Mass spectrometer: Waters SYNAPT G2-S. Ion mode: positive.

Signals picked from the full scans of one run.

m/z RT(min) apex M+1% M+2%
122.097 4.76 1.1e2 - -
86.018 4.76 8.0e1 - -
112.957 4.76 1.9e2 - -
184.992 4.76 1.7e2 - -
347.814 4.76 1.5e2 - -
218.111 4.76 1.4e2 - -
163.037 4.76 1.0e2 - -
141.982 4.77 3.2e2 - -
219.898 4.77 2.2e2 - -
187.127 4.77 1.7e2 - -
109.969 4.77 1.4e2 - -
88.982 4.77 9.6e1 - -
169.929 4.77 9.3e1 - -
317.048 4.77 6.7e1 - -
258.885 4.77 2.3e2 - -
261.906 4.77 1.9e2 - -
319.952 4.77 9.7e1 - -
233.076 4.78 2.7e2 - -
138.989 4.78 2.6e2 - -
218.926 4.78 2.0e2 - -
279.866 4.78 1.8e2 - -
89.060 4.78 1.5e2 - -
140.995 4.78 8.6e1 - -
171.150 4.78 3.2e2 - -
102.955 4.78 1.3e2 - -
281.098 4.78 1.1e2 - -
130.064 4.79 2.8e2 - -
141.002 4.79 1.9e2 - -
131.929 4.79 1.6e2 - -
111.092 4.79 1.2e2 - -
95.973 4.79 3.2e2 - -
151.922 4.79 2.5e2 - -
143.958 4.79 1.3e2 - -
127.956 4.79 1.3e2 - -
179.917 4.80 1.4e2 - -
166.958 4.80 1.3e2 - -
134.943 4.80 1.2e2 - -
197.126 4.80 1.2e2 - -
161.012 4.81 2.4e2 - -
200.145 4.81 1.3e2 - -
137.964 4.85 3.6e2 - -
130.966 4.85 2.8e2 - -
182.962 4.85 2.5e2 - -
199.181 4.85 1.5e2 - -
279.861 4.85 1.4e2 - -
112.051 4.85 9.3e1 - -
131.950 4.85 2.7e2 - -
144.982 4.86 1.6e2 - -
122.059 4.86 1.2e2 - -
177.127 4.86 9.7e1 - -
195.121 4.87 3.3e2 - -
208.941 4.87 2.2e2 - -
140.962 4.87 2.0e2 - -
247.893 4.87 9.4e1 - -
181.931 4.87 2.8e2 - -
246.861 4.87 2.5e2 - -
141.935 4.87 1.4e2 - -
158.961 4.87 9.7e1 - -
171.929 4.87 7.8e1 - -
136.920 4.87 1.1e2 - -
140.965 4.87 9.2e1 - -
158.097 4.87 8.8e1 - -
131.930 4.88 2.0e2 - -
392.815 4.88 1.6e2 - -
167.917 4.88 1.4e2 - -
114.965 4.88 2.9e2 - -
152.055 4.88 1.9e2 - -
181.106 4.88 1.1e2 - -
124.088 4.88 8.5e1 - -
187.001 4.88 7.9e1 - -
190.932 4.89 4.2e2 - -
258.886 4.89 1.7e2 - -
101.963 4.90 1.7e2 - -
218.925 4.90 1.3e2 - -
223.909 4.90 1.0e2 - -
261.906 4.91 1.6e2 - -
136.076 4.91 1.0e2 - -
218.867 4.92 2.0e2 - -
261.128 4.92 1.7e2 - -
111.968 4.92 2.3e2 - -
247.890 4.92 8.1e1 - -
104.008 4.93 4.6e2 - -
183.113 4.93 3.0e2 - -
103.955 4.93 2.2e2 - -
130.007 4.93 1.6e2 - -
191.916 4.93 1.3e2 - -
199.181 4.93 1.1e2 - -
184.884 4.94 2.5e2 - -
172.976 4.94 2.3e2 - -
429.237 4.94 1.3e2 - -
92.967 4.94 1.3e2 - -
330.849 4.94 7.7e1 - -
70.942 4.94 6.6e1 - -
428.031 4.94 2.1e2 - -
189.020 4.94 2.0e2 - -
138.966 4.94 1.7e2 - -
413.267 4.94 1.7e2 - -
230.889 4.95 3.6e2 - -
112.955 4.95 2.6e2 - -
170.096 4.95 1.4e2 - -
